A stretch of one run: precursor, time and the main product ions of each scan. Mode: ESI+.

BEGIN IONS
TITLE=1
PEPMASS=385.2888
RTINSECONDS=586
80.9509 5
107.0737 5
116.9680 8
137.0587 12
175.0952 4
201.1249 5
217.0467 4
235.9734 7
245.1940 6
290.1861 5
324.9002 5
338.3427 8
355.2580 5
366.2156 4
368.1826 4
383.2758 16
385.2916 100
END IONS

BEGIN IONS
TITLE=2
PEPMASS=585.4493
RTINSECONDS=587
80.9481 4
97.0608 2
117.0247 2
123.0417 3
159.0386 2
173.0786 4
190.9010 3
198.0070 3
210.9152 3
217.0548 3
218.1106 3
249.1152 2
250.8557 5
268.0951 2
284.8182 2
312.7654 2
329.2230 4
349.1670 4
357.9568 3
369.8083 2
386.9053 3
393.2874 2
414.9868 2
418.9860 3
479.1821 3
491.5345 3
499.3321 2
503.0548 2
525.3255 2
551.9917 2
552.6389 3
565.5542 3
583.4227 2
583.5422 3
583.9003 3
585.4526 100
END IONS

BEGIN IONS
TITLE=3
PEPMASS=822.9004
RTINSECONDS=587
101.0970 9
124.0885 8
175.1281 8
195.1455 12
215.1517 9
244.1727 10
245.1134 8
247.8285 21
308.8323 8
319.1909 8
351.2249 17
351.7230 13
365.2642 10
392.8971 10
396.9234 10
409.2744 11
415.9341 11
434.9608 8
495.3260 8
526.3615 10
541.2806 9
585.4402 11
676.9069 11
728.8736 10
757.0068 8
763.0541 9
777.4813 12
815.5735 8
819.2100 9
820.5928 12
821.0794 12
821.2450 31
822.9032 100
END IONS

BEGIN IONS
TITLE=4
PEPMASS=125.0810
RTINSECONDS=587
83.0603 72
84.0493 52
115.9625 100
END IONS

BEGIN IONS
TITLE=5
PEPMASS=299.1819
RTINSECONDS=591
80.9450 7
120.9710 4
132.1119 6
150.0032 6
174.0045 5
229.9120 6
253.1920 5
255.0390 6
256.2646 7
271.9217 5
280.9878 5
283.1686 6
284.2913 5
297.1528 12
297.1772 8
299.1814 100
END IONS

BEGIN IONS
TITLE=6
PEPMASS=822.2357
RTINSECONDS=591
87.0449 7
118.9547 7
173.0756 10
174.0871 8
214.1611 12
216.1091 8
219.1092 7
225.1103 7
305.8688 10
312.2332 9
313.1621 10
314.2018 8
322.2025 11
363.9101 9
372.2557 9
373.1773 7
389.7712 11
399.1617 8
442.9861 11
457.7869 7
467.3191 17
499.9977 11
523.3685 8
623.4187 10
635.8952 7
642.9622 7
694.0325 7
698.9872 8
729.4812 9
741.9887 7
756.4714 8
763.9420 9
786.0506 10
788.9312 7
811.4490 8
822.2286 100
END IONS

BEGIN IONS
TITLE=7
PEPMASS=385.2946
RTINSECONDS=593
111.1150 5
117.0726 7
123.0386 6
144.9810 9
189.0099 6
201.0925 5
203.0515 4
241.0973 5
255.1213 4
261.1923 6
295.0953 6
307.1609 6
325.2748 5
338.3391 4
344.9547 4
346.9008 7
382.9993 6
383.2124 9
383.2621 13
383.2952 16
385.2943 100
END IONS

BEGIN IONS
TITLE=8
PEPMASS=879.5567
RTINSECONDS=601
173.0718 5
182.8919 7
201.0213 7
216.0175 5
217.1041 100
218.0797 9
218.1094 9
229.0400 7
244.1721 7
257.0104 8
293.2642 8
304.9860 5
368.9714 4
373.0018 7
374.9307 5
404.0295 4
440.7657 5
442.3036 7
454.8965 4
480.3201 4
484.1840 6
538.9439 5
543.1385 5
596.9952 5
622.0684 4
655.9139 5
761.3598 5
767.7901 6
768.2785 7
777.5156 5
819.0475 5
822.2192 5
822.5829 4
822.9042 6
839.8463 5
876.1355 4
END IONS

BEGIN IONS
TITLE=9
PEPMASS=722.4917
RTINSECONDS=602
101.0983 3
199.0972 2
248.9080 2
327.0786 8
373.0142 2
383.1461 6
384.9191 3
409.2695 2
429.7796 3
439.2039 3
440.2009 5
495.2709 10
551.3187 8
607.4041 5
608.3608 2
663.4490 15
664.4653 6
665.4581 3
681.7144 2
685.4348 100
686.3465 3
686.4337 32
686.9031 4
687.4492 5
END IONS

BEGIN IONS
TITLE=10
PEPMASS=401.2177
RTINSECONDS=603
140.0449 4
190.8839 4
190.9043 4
197.0831 5
215.1030 3
219.0680 7
249.1402 6
254.0130 4
261.0670 3
262.0550 5
278.0838 3
285.0133 4
295.1577 5
296.9760 4
329.0454 3
344.6727 6
345.6628 4
346.1613 4
352.6783 21
353.1852 9
353.6725 8
354.1710 3
354.6747 4
356.1879 3
377.9546 4
377.9982 4
378.1985 4
378.7034 4
389.7027 5
390.2131 3
390.7038 5
391.7011 5
393.9681 3
398.9990 5
399.2247 3
399.3074 100
END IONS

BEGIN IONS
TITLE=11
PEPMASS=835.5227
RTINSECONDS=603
115.0715 3
166.0889 4
172.9809 3
173.0783 100
174.0791 10
175.0788 5
189.0088 3
196.1131 4
283.9438 5
325.2198 3
326.2219 4
439.2825 3
440.2049 5
454.2062 3
472.4182 4
509.1757 4
512.0065 5
513.0302 3
514.0349 3
528.1143 4
541.3434 4
550.1202 3
568.9553 3
611.4166 5
685.4371 5
685.4830 3
699.9770 3
754.0112 4
787.0320 4
831.5588 9
831.8975 6
833.0582 3
END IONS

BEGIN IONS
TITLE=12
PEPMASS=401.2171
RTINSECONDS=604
114.9808 6
132.9929 7
139.9716 5
157.9883 6
161.1317 5
173.0399 5
174.1372 4
177.1184 5
185.9413 5
192.8963 5
197.9951 4
227.0889 3
241.9448 4
262.0571 5
263.0526 4
264.9787 4
266.0284 4
273.9280 4
275.0651 4
278.0812 5
280.9439 4
307.9580 6
311.0405 4
313.9935 4
347.1402 4
352.6757 25
353.1742 9
353.6736 10
354.1987 5
360.1815 10
361.6940 5
389.7067 11
390.2111 10
390.7125 5
397.9756 5
399.3069 100
END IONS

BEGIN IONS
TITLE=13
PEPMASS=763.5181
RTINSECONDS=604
87.0452 7
101.0712 100
117.0859 6
203.0214 6
233.1594 6
247.8333 7
265.0174 7
273.1817 7
285.3474 6
293.1890 9
380.2552 8
402.9428 6
407.3070 9
421.2838 6
444.7434 6
446.7917 7
454.2912 7
487.3321 6
495.2594 9
524.3375 6
547.3660 6
552.0479 5
583.3687 10
590.4149 6
620.3761 6
661.4503 5
663.4468 9
700.4814 8
723.5397 5
759.2195 6
760.2689 8
760.6641 5
761.0654 6
761.1506 5
761.5270 9
761.6737 7
END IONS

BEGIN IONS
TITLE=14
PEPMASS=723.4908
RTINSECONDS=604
327.0814 2
383.1456 2
439.2072 8
495.2625 6
551.3291 7
552.3420 4
607.3871 4
663.4540 18
664.4549 5
685.4364 100
685.5291 2
686.4404 42
687.4394 5
END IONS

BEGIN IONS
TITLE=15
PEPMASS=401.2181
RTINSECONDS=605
115.9641 9
117.9587 3
137.0931 3
147.1148 4
149.9826 10
205.9187 4
243.0477 6
251.0299 4
264.0339 7
266.0215 3
271.1144 4
272.9406 4
275.9536 5
289.0919 4
291.0790 4
314.0452 6
315.0598 4
343.1190 5
344.0769 4
352.6792 21
352.9883 7
353.1873 6
353.6717 4
354.1789 5
360.1883 9
360.7248 5
370.9018 3
373.2006 4
378.0089 5
390.2260 4
394.9882 4
398.9478 3
399.1514 5
399.2054 8
399.3097 100
END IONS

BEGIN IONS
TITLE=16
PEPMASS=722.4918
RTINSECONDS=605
251.0477 2
383.1504 2
439.2091 6
440.2080 3
495.2635 7
551.3340 4
607.3885 6
663.4495 9
664.4561 11
685.4348 100
686.4375 19
END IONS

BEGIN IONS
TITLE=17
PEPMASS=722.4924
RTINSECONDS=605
327.0773 3
383.1402 2
495.2675 9
551.3228 5
607.3898 8
663.4547 18
664.4620 15
685.4358 100
686.4391 35
687.4290 2
END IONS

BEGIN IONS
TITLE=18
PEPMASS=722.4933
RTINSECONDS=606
147.1244 3
327.0829 5
328.0835 4
364.2967 3
365.0968 2
383.1435 8
384.1328 2
439.1968 7
439.2668 2
495.2627 15
496.2585 4
551.3283 6
607.3887 12
608.3917 3
663.4597 14
664.4575 10
680.9600 4
685.4344 100
686.3645 3
686.4385 31
703.4476 3
710.2426 3
END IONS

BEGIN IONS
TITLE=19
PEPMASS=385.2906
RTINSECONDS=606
121.0635 5
197.9904 4
252.2078 5
257.0082 4
294.0313 4
321.3150 5
321.9994 3
333.2829 3
349.1843 3
351.3312 4
360.8972 3
383.2812 14
383.3116 6
385.2935 100
END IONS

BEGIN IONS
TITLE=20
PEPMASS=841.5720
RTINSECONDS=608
117.0927 9
124.0880 12
157.1216 7
173.0771 45
175.0956 8
179.1556 9
185.8907 8
189.9805 7
195.1049 9
221.8555 9
228.8177 9
254.8736 8
305.1907 13
366.9245 8
380.2592 7
389.2608 12
411.2259 7
467.3108 11
473.3159 10
496.3280 7
511.1037 7
554.3671 7
571.5021 8
584.4478 10
665.7821 9
670.8327 7
675.1662 7
677.0012 7
702.2365 8
739.6640 8
774.0076 9
827.0171 7
837.3265 8
839.5973 7
839.9357 12
841.5797 100
END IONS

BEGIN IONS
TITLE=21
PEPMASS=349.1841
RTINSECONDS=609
90.9773 3
110.0685 4
138.9879 3
179.9829 3
184.9853 5
193.0829 3
211.8959 4
236.9182 4
271.9474 3
291.2802 5
293.9874 3
301.0410 2
346.1095 3
347.1682 7
349.1849 100
END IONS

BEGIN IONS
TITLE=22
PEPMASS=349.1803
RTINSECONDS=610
221.0793 3
237.0753 3
279.1660 4
283.1574 2
289.1501 3
347.1485 4
347.1781 4
347.2161 2
349.1831 100
END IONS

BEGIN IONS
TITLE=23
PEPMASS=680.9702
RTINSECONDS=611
171.8804 40
197.0726 44
217.0727 48
251.1197 42
259.7768 58
260.8165 40
280.1458 37
287.0251 42
304.0289 50
306.2119 83
359.2520 65
367.1720 48
383.1547 37
395.0481 42
409.2597 46
439.2016 85
455.2227 54
474.3219 50
487.3121 62
495.2662 42
511.0275 40
512.8699 40
512.9265 38
513.9182 48
517.0532 58
520.3262 42
533.0118 38
567.4870 37
590.0660 52
591.0182 38
604.5791 54
636.9395 85
657.9906 50
663.4414 58
675.2191 46
679.4507 100
END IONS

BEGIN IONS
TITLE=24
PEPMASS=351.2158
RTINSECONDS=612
87.0440 5
101.0613 6
115.9632 5
216.1105 5
219.0577 4
225.0726 5
261.1413 4
279.1248 5
348.9272 4
349.0889 4
349.1851 100
351.2145 35
END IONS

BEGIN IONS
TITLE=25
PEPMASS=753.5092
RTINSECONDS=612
80.9479 20
117.0879 32
152.9641 27
158.9627 29
159.1471 22
162.0179 24
193.0947 21
199.1290 24
206.1532 45
207.8849 20
217.1075 20
254.9763 19
283.1335 24
295.1002 26
307.1440 25
336.7252 30
365.9948 25
401.7675 25
407.2341 25
415.2139 27
437.2830 20
438.2896 26
448.2968 20
492.9671 21
493.2983 38
556.3415 21
572.1672 30
584.8593 30
612.4111 28
649.0795 21
696.9037 22
705.2961 22
709.9150 25
737.4673 23
749.5872 32
753.5119 100
END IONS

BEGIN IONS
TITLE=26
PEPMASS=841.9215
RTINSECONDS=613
168.8956 8
173.0802 9
279.1964 8
291.2180 8
331.2054 8
371.2390 10
379.1096 11
391.3021 10
480.3126 8
493.3156 10
509.2469 11
525.2783 10
545.8822 9
554.3909 12
590.0969 11
641.9302 10
708.3008 10
757.5078 9
782.2194 8
786.5563 8
796.7792 13
817.5364 8
822.2266 8
825.5698 10
836.7269 12
837.8434 12
839.1550 9
839.2700 9
840.0702 12
840.2689 15
840.3315 21
841.9105 100
END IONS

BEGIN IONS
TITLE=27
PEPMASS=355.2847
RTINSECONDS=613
123.0468 5
158.9630 6
167.1092 4
195.1050 8
289.8530 4
295.1447 5
311.1128 4
333.8891 4
334.8634 4
335.2027 6
351.7807 4
353.1918 7
353.2616 9
355.2814 100
END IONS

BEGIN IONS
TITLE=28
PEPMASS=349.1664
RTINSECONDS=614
80.9474 26
207.0396 27
234.9762 27
280.1860 23
291.1182 23
347.1761 100
347.2309 27
END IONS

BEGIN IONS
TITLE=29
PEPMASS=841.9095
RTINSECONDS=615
233.1769 4
241.9989 5
247.8142 4
351.2312 6
393.2258 6
395.9334 4
503.2293 4
583.9120 5
704.8437 4
766.9633 4
767.2650 4
775.6656 4
814.3193 6
814.4727 5
833.7823 7
836.6866 5
836.7330 4
838.1746 5
838.6299 4
838.8339 8
839.5799 6
840.0853 7
840.1214 9
840.2692 4
840.3102 5
841.9149 100
END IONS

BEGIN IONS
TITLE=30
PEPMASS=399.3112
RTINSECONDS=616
82.0292 3
92.9496 4
115.9641 11
184.9073 5
206.1350 4
216.9260 3
230.1171 5
240.9019 5
264.0396 3
264.9890 3
290.1047 3
326.9938 3
331.0144 3
332.9233 3
332.9998 3
337.9984 4
341.2691 3
346.9948 6
351.1949 4
352.2160 4
358.0061 3
397.2838 3
397.3302 5
399.3105 100
END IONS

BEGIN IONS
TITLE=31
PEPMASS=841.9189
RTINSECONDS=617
117.0920 7
157.1124 9
197.0691 6
215.1465 9
244.1557 8
262.9953 6
263.9451 7
271.8867 7
284.8287 10
335.1845 10
403.0050 10
445.2680 6
467.2753 9
495.3255 8
513.7939 9
551.3798 9
561.2970 9
583.1227 6
661.4250 6
700.9688 8
757.5050 8
796.7818 7
803.2157 8
815.9528 7
835.0881 6
838.5460 7
838.5984 9
838.7398 10
838.9140 10
839.6016 8
840.0597 14
840.3347 21
841.9176 100
END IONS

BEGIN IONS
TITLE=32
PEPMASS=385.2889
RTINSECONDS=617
123.0415 6
135.0017 4
171.0396 7
196.0688 6
209.1199 6
216.9194 5
217.0875 4
230.9915 5
254.9726 6
255.1170 4
316.9655 6
318.9868 5
343.1821 5
347.1347 6
366.9951 5
383.0225 8
383.1678 11
383.2236 11
383.2745 18
383.3288 4
385.2936 100
END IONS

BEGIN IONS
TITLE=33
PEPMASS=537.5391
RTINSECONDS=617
80.9467 6
90.9784 8
95.0844 8
132.9882 7
135.0028 9
163.1468 7
173.0843 6
186.9177 6
203.0623 7
213.0669 7
219.0635 7
235.0847 10
235.1357 8
240.1805 8
255.0809 8
259.0981 8
267.1875 8
271.0231 7
281.2930 17
282.2788 100
283.2743 12
285.1081 8
299.3037 19
300.3155 11
305.1563 8
332.1489 8
354.8163 10
367.0851 8
369.2034 9
381.8027 7
391.1627 7
426.7971 12
511.8936 12
534.4421 7
535.2928 7
537.5369 43
END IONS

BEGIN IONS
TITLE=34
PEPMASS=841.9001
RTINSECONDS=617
159.1355 5
173.0804 7
218.9271 5
247.0602 6
287.1176 6
311.1326 6
344.8165 5
446.8628 5
472.3081 5
492.9876 7
519.7595 5
574.3995 6
595.4742 6
618.4098 5
653.1307 5
673.9907 5
709.7361 7
713.0002 5
733.4786 5
734.1943 7
750.8392 5
756.5298 5
768.0471 6
782.8812 5
791.1105 5
793.2955 5
793.5500 7
812.1252 8
826.5388 5
838.9678 7
839.7366 7
840.0735 6
840.3308 9
841.9120 100
END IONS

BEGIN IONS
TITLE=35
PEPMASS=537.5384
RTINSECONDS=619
135.0066 5
177.0891 3
203.0468 7
214.0105 4
217.1006 3
254.2509 4
261.0681 3
266.0906 4
271.2645 6
281.2947 15
282.2783 100
283.2807 10
284.8085 4
299.3062 25
300.3093 6
301.8120 4
314.8246 3
319.0015 3
321.2080 4
324.8913 4
356.2018 3
367.2052 6
397.0459 3
403.0727 4
411.0118 4
418.2391 4
456.3261 3
472.2974 4
474.2938 4
477.2870 3
480.3282 4
481.5902 3
505.2824 3
519.5238 4
535.3284 5
537.5367 82
END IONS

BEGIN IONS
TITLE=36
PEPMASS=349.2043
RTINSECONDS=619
80.9436 25
87.9753 35
115.9627 32
162.9897 41
181.0865 71
213.1125 35
219.0943 48
234.9843 27
235.1009 29
236.9282 44
251.1316 33
282.8871 33
287.1035 38
293.1696 37
331.1402 48
333.2035 25
334.3094 41
347.1714 100
347.2238 33
END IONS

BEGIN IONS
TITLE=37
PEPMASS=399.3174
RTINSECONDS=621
116.9638 77
133.9742 65
148.9736 68
151.0787 58
156.1236 68
156.9866 84
161.9689 97
170.9772 87
235.1274 61
245.0624 65
283.1101 74
288.9302 71
290.9291 58
311.8765 68
329.1317 61
333.2083 84
334.9962 81
343.2574 61
356.9406 71
357.1706 55
378.2282 71
379.0055 74
379.1435 68
385.2101 55
397.1750 100
397.2195 84
397.3186 52
397.3595 55
END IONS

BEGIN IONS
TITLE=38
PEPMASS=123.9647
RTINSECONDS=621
83.0621 100
84.0558 96
123.9664 75
END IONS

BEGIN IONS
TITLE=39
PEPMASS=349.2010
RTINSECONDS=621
133.0095 65
151.0926 57
221.1305 100
281.0976 46
291.1917 65
303.1549 65
333.2042 46
347.2124 76
END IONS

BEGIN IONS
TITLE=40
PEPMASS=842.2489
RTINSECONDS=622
173.0720 8
331.2121 7
351.2216 10
353.0303 11
380.7504 10
389.2447 7
405.0319 10
439.2993 7
466.8018 7
509.0651 7
512.7963 13
538.8956 8
559.5309 9
632.9202 9
638.9874 8
641.4323 8
667.0415 11
677.1659 8
706.6384 7
758.4399 11
777.5379 21
798.9639 7
815.0677 8
831.6393 10
833.2823 11
839.7102 16
839.9057 12
840.0710 10
840.2664 14
840.3235 20
840.5919 15
842.2501 100
END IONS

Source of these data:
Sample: blank injection
